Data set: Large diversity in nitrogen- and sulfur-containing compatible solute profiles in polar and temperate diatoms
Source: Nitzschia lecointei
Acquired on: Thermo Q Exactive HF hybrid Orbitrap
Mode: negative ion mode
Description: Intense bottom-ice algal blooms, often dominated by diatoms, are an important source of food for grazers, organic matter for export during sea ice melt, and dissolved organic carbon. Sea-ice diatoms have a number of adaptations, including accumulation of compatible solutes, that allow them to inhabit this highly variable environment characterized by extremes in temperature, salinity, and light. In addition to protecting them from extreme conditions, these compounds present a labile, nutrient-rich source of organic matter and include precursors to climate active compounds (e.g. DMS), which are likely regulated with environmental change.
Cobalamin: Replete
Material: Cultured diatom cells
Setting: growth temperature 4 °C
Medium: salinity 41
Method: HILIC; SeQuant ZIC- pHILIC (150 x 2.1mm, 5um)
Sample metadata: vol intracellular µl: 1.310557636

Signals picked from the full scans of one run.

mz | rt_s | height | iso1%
265.148 | 100 | 3.1e5 | -
115.003 | 100 | 1.1e5 | -
101.023 | 100 | 6.5e4 | -
325.185 | 101 | 6.5e5 | 19
297.153 | 101 | 3.5e5 | -
235.121 | 101 | 8.7e4 | -
129.091 | 102 | 1.1e5 | -
61.027 | 105 | 3.1e5 | -
171.067 | 105 | 2.5e5 | -
109.941 | 105 | 1.1e5 | -
277.145 | 106 | 4.2e5 | -
315.197 | 107 | 7.1e5 | 27
251.202 | 107 | 3.9e5 | -
275.202 | 107 | 2.8e5 | -
665.395 | 107 | 1.7e5 | -
325.202 | 108 | 6.0e5 | 20
227.202 | 108 | 5.2e5 | -
317.213 | 108 | 4.9e5 | 28
322.244 | 108 | 1.5e5 | -
269.213 | 108 | 5.7e5 | 15
293.176 | 108 | 5.2e5 | 28
60.869 | 109 | 5.2e5 | -
60.947 | 109 | 3.5e5 | -
118.040 | 109 | 3.4e5 | -
95.024 | 109 | 2.3e5 | -
201.149 | 109 | 1.8e5 | -
331.192 | 109 | 1.8e5 | -
100.985 | 109 | 1.5e5 | -
295.192 | 109 | 1.5e5 | -
100.039 | 109 | 1.4e5 | -
132.056 | 110 | 5.7e5 | -
145.051 | 110 | 4.8e5 | -
68.013 | 110 | 4.6e5 | -
120.056 | 110 | 4.3e5 | -
121.051 | 110 | 4.3e5 | -
81.045 | 110 | 3.9e5 | -
123.055 | 110 | 3.6e5 | -
105.045 | 110 | 3.1e5 | -
163.062 | 110 | 3.0e5 | -
136.051 | 110 | 2.9e5 | -
148.051 | 110 | 2.7e5 | -
131.035 | 110 | 2.7e5 | -
110.035 | 110 | 2.7e5 | -
159.067 | 110 | 2.6e5 | -
150.066 | 110 | 2.6e5 | -
124.051 | 110 | 2.4e5 | -
122.035 | 110 | 2.4e5 | -
130.040 | 110 | 2.4e5 | -
227.467 | 110 | 1.9e5 | -
147.067 | 110 | 1.8e5 | -
96.056 | 110 | 1.8e5 | -
291.197 | 110 | 1.7e5 | -
88.039 | 110 | 1.5e5 | -
72.992 | 110 | 1.4e5 | -
115.039 | 110 | 9.9e4 | -
61.017 | 111 | 6.4e5 | -
82.029 | 111 | 5.1e5 | -
65.997 | 111 | 3.9e5 | -
134.035 | 111 | 3.2e5 | -
261.150 | 111 | 2.9e5 | -
241.181 | 111 | 2.9e5 | -
187.133 | 111 | 2.6e5 | -
215.165 | 111 | 2.4e5 | -
99.019 | 111 | 2.0e5 | -
138.066 | 111 | 1.7e5 | -
265.181 | 111 | 1.3e5 | -
311.223 | 111 | 1.2e5 | -
115.003 | 111 | 1.0e5 | -
247.134 | 112 | 3.0e5 | -
271.228 | 112 | 2.4e5 | -
551.253 | 112 | 1.7e5 | -
335.223 | 112 | 1.4e5 | -
183.138 | 112 | 1.3e5 | -
547.223 | 113 | 3.2e5 | -
60.957 | 113 | 3.1e5 | -
347.187 | 113 | 2.6e5 | -
527.254 | 113 | 2.3e5 | -
267.197 | 113 | 1.8e5 | -
307.192 | 113 | 1.7e5 | -
185.154 | 114 | 4.9e5 | -
186.154 | 114 | 4.2e5 | -
283.192 | 114 | 1.4e5 | -
263.166 | 115 | 6.8e5 | -
173.118 | 115 | 4.2e5 | -
355.249 | 115 | 3.7e5 | -
233.118 | 115 | 1.7e5 | -
253.145 | 115 | 1.5e5 | -
146.024 | 115 | 1.3e5 | -
285.208 | 115 | 1.2e5 | -
243.197 | 116 | 2.4e5 | -
353.234 | 116 | 1.4e5 | -
213.149 | 116 | 1.4e5 | -
354.235 | 116 | 1.3e5 | -
61.017 | 117 | 5.9e5 | -
61.027 | 117 | 2.5e5 | -
221.118 | 118 | 1.4e5 | -
323.187 | 118 | 1.2e5 | -
169.098 | 118 | 1.0e5 | -
177.092 | 119 | 4.3e5 | -
365.197 | 119 | 3.9e5 | 27
279.161 | 119 | 2.9e5 | -
313.239 | 119 | 1.9e5 | -
309.208 | 120 | 5.1e5 | -
159.102 | 120 | 2.1e5 | -
89.023 | 120 | 1.3e5 | -
591.249 | 120 | 2.5e5 | -
199.134 | 121 | 4.6e5 | -
327.218 | 121 | 2.6e5 | -
207.102 | 121 | 2.5e5 | -
61.006 | 121 | 1.8e5 | -
363.182 | 121 | 1.6e5 | -
283.156 | 122 | 4.4e5 | -
92.024 | 123 | 6.9e5 | -
145.051 | 123 | 6.7e5 | -
112.985 | 123 | 5.6e5 | -
81.045 | 123 | 5.3e5 | -
82.029 | 123 | 5.1e5 | -
105.045 | 123 | 4.9e5 | -
68.013 | 123 | 4.6e5 | -
207.012 | 123 | 4.6e5 | -
111.055 | 123 | 4.3e5 | -
110.035 | 123 | 4.1e5 | -
123.055 | 123 | 4.0e5 | -
133.051 | 123 | 3.6e5 | -
150.066 | 123 | 3.0e5 | -
65.997 | 123 | 2.7e5 | -
95.024 | 123 | 2.4e5 | -
607.244 | 123 | 1.7e5 | -
114.019 | 123 | 1.7e5 | -
88.039 | 123 | 1.4e5 | -
201.113 | 123 | 1.4e5 | -
356.250 | 123 | 1.1e5 | -
60.979 | 124 | 2.4e5 | -
227.464 | 124 | 1.9e5 | -
61.009 | 124 | 1.7e5 | -
351.218 | 125 | 2.3e5 | -
185.118 | 125 | 1.3e5 | -
118.903 | 126 | 5.6e5 | -
116.906 | 126 | 5.6e5 | -
169.086 | 126 | 2.8e5 | -
120.900 | 126 | 2.3e5 | -
160.896 | 126 | 1.5e5 | -
125.096 | 126 | 1.4e5 | -
141.091 | 126 | 1.1e5 | -
162.893 | 127 | 1.6e5 | -
295.156 | 127 | 1.4e5 | -
100.039 | 127 | 1.4e5 | -
239.140 | 127 | 1.3e5 | -
145.086 | 129 | 3.0e5 | -
137.023 | 130 | 1.7e5 | -
180.033 | 131 | 4.1e5 | -
283.630 | 131 | 8.9e4 | -
171.102 | 132 | 5.7e5 | -
93.033 | 132 | 4.2e5 | -
129.055 | 132 | 3.3e5 | -
121.051 | 132 | 2.7e5 | -
179.034 | 132 | 1.7e5 | -
61.005 | 133 | 2.6e5 | -
181.087 | 133 | 2.2e5 | -
138.066 | 133 | 1.4e5 | -
61.008 | 133 | 1.4e5 | -
146.024 | 134 | 1.2e5 | -
115.039 | 134 | 9.2e4 | -
367.213 | 135 | 1.9e5 | -
239.129 | 135 | 1.5e5 | -
149.107 | 135 | 1.3e5 | -
175.097 | 135 | 9.9e4 | -
60.957 | 136 | 3.0e5 | -
214.081 | 136 | 2.8e5 | -
170.027 | 136 | 1.5e5 | -
381.193 | 136 | 1.4e5 | -
293.177 | 136 | 9.8e4 | -
383.096 | 137 | 6.0e5 | -
61.011 | 137 | 1.6e5 | -
60.973 | 137 | 1.4e5 | -
89.023 | 137 | 8.4e4 | -
228.070 | 138 | 9.0e4 | -
235.121 | 138 | 8.6e4 | -
206.163 | 139 | 1.5e5 | -
87.008 | 139 | 1.1e5 | -
138.019 | 140 | 2.1e5 | -
121.028 | 140 | 1.5e5 | -
109.941 | 141 | 1.3e5 | -
163.105 | 142 | 1.9e5 | -
163.076 | 142 | 1.9e5 | -
187.134 | 142 | 1.6e5 | -
228.160 | 143 | 1.9e5 | -
117.018 | 143 | 1.2e5 | -
318.102 | 144 | 5.1e5 | -
61.017 | 144 | 4.5e5 | -
169.008 | 144 | 2.5e5 | -
114.019 | 144 | 1.1e5 | -
115.003 | 144 | 1.1e5 | -
131.070 | 145 | 3.2e5 | -
154.087 | 145 | 2.1e5 | -
146.024 | 145 | 1.1e5 | -
139.937 | 145 | 9.2e4 | -
82.040 | 145 | 6.9e5 | -
145.051 | 145 | 3.1e5 | -
284.268 | 145 | 3.0e5 | -
